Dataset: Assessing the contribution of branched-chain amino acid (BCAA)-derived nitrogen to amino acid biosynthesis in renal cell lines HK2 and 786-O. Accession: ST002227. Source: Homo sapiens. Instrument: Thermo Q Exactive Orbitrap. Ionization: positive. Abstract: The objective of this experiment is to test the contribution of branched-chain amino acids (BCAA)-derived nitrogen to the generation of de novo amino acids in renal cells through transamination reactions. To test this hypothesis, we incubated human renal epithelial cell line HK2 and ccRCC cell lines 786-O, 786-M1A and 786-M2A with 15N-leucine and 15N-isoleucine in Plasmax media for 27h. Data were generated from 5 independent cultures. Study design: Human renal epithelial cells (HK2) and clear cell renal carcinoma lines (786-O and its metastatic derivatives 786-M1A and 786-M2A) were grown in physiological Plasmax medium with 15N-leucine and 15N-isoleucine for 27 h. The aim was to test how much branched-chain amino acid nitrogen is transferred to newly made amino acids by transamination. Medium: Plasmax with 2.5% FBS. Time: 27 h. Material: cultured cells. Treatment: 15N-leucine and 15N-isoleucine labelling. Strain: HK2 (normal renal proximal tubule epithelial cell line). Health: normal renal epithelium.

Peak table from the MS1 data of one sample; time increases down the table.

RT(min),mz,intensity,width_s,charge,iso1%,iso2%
13.57,143.106,9.6e4,93,-,-,-
13.59,125.107,1.8e5,130,-,-,-
13.59,713.073,1.8e5,18,-,-,-
13.59,248.090,1.2e5,39,-,-,-
13.59,166.143,9.9e4,14,-,-,-
13.61,88.075,9.3e5,106,-,-,-
13.61,315.157,1.6e5,38,-,-,-
13.61,270.147,1.4e5,47,-,-,-
13.61,141.050,1.2e5,71,-,-,-
13.61,173.092,1.0e5,111,-,-,-
13.63,300.201,1.1e5,110,-,-,-
13.63,205.154,1.1e5,15,-,-,-
13.63,237.169,9.7e4,32,-,-,-
13.63,109.064,9.4e4,23,-,-,-
13.65,137.983,1.0e5,49,-,-,-
13.65,319.897,9.8e4,20,-,-,-
13.65,374.062,9.7e4,20,-,-,-
13.69,138.068,6.3e5,4,-,-,-
13.69,164.128,1.5e5,73,-,-,-
13.69,220.169,1.3e5,118,-,-,-
13.69,306.092,1.0e5,6,-,-,-
13.69,348.989,9.3e4,25,-,-,-
13.71,712.219,3.3e5,10,-,-,-
13.71,405.198,2.3e5,14,-,-,-
13.71,158.173,1.5e5,29,-,-,-
13.71,716.302,1.4e5,8,-,-,-
13.71,116.107,1.2e5,32,-,-,-
13.71,430.070,1.1e5,37,-,-,-
13.71,247.165,1.0e5,15,-,-,-
13.71,316.187,9.7e4,20,-,-,-
13.73,177.054,3.1e5,146,-,-,-
13.73,711.933,2.8e5,24,2,56,-
13.73,93.056,2.0e5,7,-,-,-
13.73,110.071,1.3e5,39,-,-,-
13.73,570.455,1.1e5,9,-,-,-
13.73,125.037,1.0e5,18,-,-,-
13.75,712.149,4.2e5,16,-,-,-
13.75,193.143,4.0e5,405,-,-,-
13.75,715.470,2.5e5,7,-,-,-
13.75,262.123,2.2e5,27,-,-,-
13.75,399.143,2.0e5,15,-,-,-
13.80,180.159,3.8e5,91,-,-,-
13.82,185.128,1.1e6,15,-,-,-
13.82,622.439,5.1e5,9,-,-,-
13.82,151.096,3.3e5,164,-,-,-
13.82,125.071,2.2e5,122,-,-,-
13.84,94.065,1.1e6,19,-,-,-
13.84,93.056,8.5e5,9,-,-,-
13.84,156.138,4.3e5,345,-,-,-
13.84,714.552,1.4e5,16,-,-,-
13.84,91.988,1.3e5,16,-,-,-
13.86,484.974,5.5e5,30,-,-,-
13.86,716.054,4.6e5,34,-,-,-
13.86,424.100,4.1e5,8,-,-,-
13.86,133.076,3.4e5,11,-,-,-
13.86,119.060,2.6e5,15,-,-,-
13.86,142.122,2.4e5,141,-,-,-
13.88,502.000,8.5e5,26,-,-,-
13.88,156.076,5.0e5,61,-,-,-
13.88,106.028,4.6e5,14,-,-,-
13.88,250.037,4.1e5,11,-,-,-
13.90,712.643,6.4e5,11,-,-,-
13.90,88.112,3.5e5,142,-,-,-
13.90,128.070,2.8e5,116,-,-,-
13.90,122.046,2.7e5,7,-,-,-
13.90,98.981,1.3e5,38,-,-,-
13.92,715.636,6.8e5,15,3,106,-
13.92,102.127,5.9e5,407,-,-,-
13.92,110.060,4.9e5,14,-,-,-
13.92,89.071,3.0e5,10,-,-,-
13.92,78.033,1.4e5,23,-,-,-
13.92,146.081,1.2e5,205,-,-,-
13.94,715.721,7.0e5,20,-,-,-
13.94,137.098,5.2e5,18,-,-,-
13.94,298.186,5.1e5,9,-,-,-
13.94,137.103,4.8e5,16,-,-,-
13.94,712.717,4.3e5,11,-,-,-
13.94,621.065,2.5e5,14,-,-,-
13.94,151.032,2.3e5,149,-,-,-
13.96,715.803,7.0e5,20,3,73,-
13.96,715.553,5.1e5,13,-,-,-
13.96,618.322,4.7e5,9,-,-,-
13.96,137.036,3.9e5,18,-,-,-
13.96,118.086,2.4e5,15,-,-,-
13.98,98.984,8.8e5,24,-,-,-
13.98,194.117,5.8e5,79,-,-,-
13.98,357.248,4.0e5,16,-,-,-
13.98,712.004,3.8e5,17,-,-,-
13.98,707.077,3.3e5,9,-,-,-
13.98,148.060,1.8e5,25,-,-,-
13.98,329.014,1.2e5,6,-,-,-
14.00,621.191,4.7e5,10,-,-,-
14.00,179.128,4.6e5,9,-,-,-
14.00,618.944,4.6e5,11,-,-,-
14.00,332.184,3.8e5,201,-,-,-
14.03,137.116,9.1e5,19,-,-,-
14.03,191.164,3.4e5,213,-,-,-
14.03,598.066,2.8e5,11,-,-,-
14.03,138.090,2.1e5,6,-,-,-
14.05,660.663,2.8e5,8,-,-,-
14.05,716.219,2.3e5,13,-,-,-
14.05,394.351,1.5e5,155,-,-,-
14.05,104.107,1.4e5,67,-,-,-
14.07,715.887,9.2e5,14,-,-,-
14.07,618.569,3.0e5,8,2,99,-
14.07,716.389,1.9e5,10,-,-,-
14.07,240.170,1.5e5,5,-,-,-
14.07,300.201,1.2e5,205,-,-,-
14.09,621.691,6.4e5,6,-,-,-
14.09,711.359,3.2e5,8,-,-,-
14.09,618.444,2.8e5,9,-,-,-
14.09,714.550,1.5e5,10,-,-,-
14.09,133.076,1.5e5,6,-,-,-
14.09,116.107,1.4e5,42,-,-,-
14.09,237.195,1.4e5,19,-,-,-
14.09,114.055,1.1e5,192,-,-,-
14.11,261.120,1.1e6,110,1,14,-
14.11,660.895,4.4e5,8,-,-,-
14.11,712.502,2.7e5,9,-,-,-
14.11,101.107,2.2e5,68,-,-,-
14.11,277.094,1.8e5,27,-,-,-
14.11,714.640,1.3e5,13,2,88,-
14.11,344.226,1.2e5,197,-,-,-
14.11,538.161,1.2e5,206,-,-,-
14.11,348.069,1.1e5,5,-,-,-
14.13,122.081,2.2e5,191,-,-,-
14.13,405.198,1.7e5,28,-,-,-
14.13,88.050,1.2e5,81,-,-,-
14.13,237.910,1.1e5,199,-,-,-
14.13,250.987,1.0e5,10,-,-,-
14.15,706.364,2.1e5,23,1,69,-
14.15,239.148,1.6e5,199,-,-,-
14.15,382.864,1.5e5,39,-,-,-
14.15,213.638,1.3e5,5,-,-,-
14.15,150.026,1.2e5,164,-,-,-
14.15,306.870,1.2e5,74,-,-,-
14.15,715.304,1.1e5,13,-,-,-
14.15,503.000,1.1e5,24,-,-,-
14.15,254.173,9.8e4,14,-,-,-
14.17,712.075,2.0e5,13,-,-,-
14.17,217.949,1.7e5,91,-,-,-
14.17,264.158,1.3e5,191,-,-,-
14.17,125.096,1.1e5,75,-,-,-
14.17,114.127,1.0e5,66,-,-,-
14.20,617.946,3.2e5,6,-,-,-
14.20,621.815,3.0e5,9,-,-,-
14.20,438.377,1.7e5,123,-,-,-
14.20,611.182,1.2e5,52,-,-,-
14.20,170.096,1.1e5,196,-,-,-
14.20,188.128,1.1e5,191,-,-,-
14.20,157.097,1.0e5,50,-,-,-
14.20,297.915,1.0e5,46,-,-,-
14.20,81.044,9.4e4,68,-,-,-
14.22,243.157,3.6e5,10,2,22,-
14.22,207.158,1.9e5,194,-,-,-
14.22,147.983,1.8e5,199,-,-,-
14.22,712.859,1.3e5,11,-,-,-
14.22,148.096,1.2e5,189,-,-,-
14.22,198.185,1.2e5,154,-,-,-
14.22,155.117,9.7e4,191,-,-,-
14.24,400.243,1.7e5,24,-,-,-
14.24,166.097,1.2e5,102,-,-,-
14.24,218.110,1.1e5,194,-,-,-
14.24,302.146,1.0e5,53,-,-,-
14.26,117.074,2.4e5,18,-,-,-
14.26,137.090,1.2e5,4,-,-,-
14.28,117.067,1.9e5,6,-,-,-
14.30,132.102,1.1e5,190,-,-,-
14.32,115.086,9.2e5,18,-,-,-
14.32,134.094,6.1e5,17,-,-,-
14.32,127.086,1.3e5,199,-,-,-
14.32,341.879,1.1e5,68,-,-,-
14.32,468.388,9.9e4,72,-,-,-
14.32,164.128,9.6e4,50,-,-,-
14.34,483.990,3.3e5,49,-,-,-
14.34,711.357,1.4e5,9,-,-,-
14.34,284.888,1.4e5,60,-,-,-
14.34,177.112,1.1e5,40,-,-,-
14.37,621.191,2.0e5,9,-,-,-
14.37,715.388,1.2e5,14,1,50,-
14.37,706.080,1.2e5,28,-,-,-
14.37,712.148,1.1e5,19,-,-,-
14.39,255.097,3.7e5,22,-,-,-
14.39,125.107,1.8e5,196,-,-,-
14.39,622.439,1.3e5,18,-,-,-
14.39,283.164,1.2e5,98,-,-,-
14.41,189.134,2.2e5,14,-,-,-
14.41,205.085,1.1e5,32,-,-,-
14.41,739.695,1.1e5,9,-,-,-
14.41,144.065,1.0e5,181,-,-,-
14.43,137.066,2.9e5,31,-,-,-
14.43,619.069,2.6e5,8,-,-,-
14.43,424.362,1.3e5,177,-,-,-
14.45,275.257,1.2e5,190,-,-,-
14.45,707.363,1.1e5,12,-,-,-
14.50,142.086,1.1e5,182,-,-,-
14.50,705.937,1.1e5,19,-,-,-
14.50,153.090,1.0e5,195,-,-,-
14.50,109.064,1.0e5,181,-,-,-
14.52,98.984,8.6e5,63,-,-,-
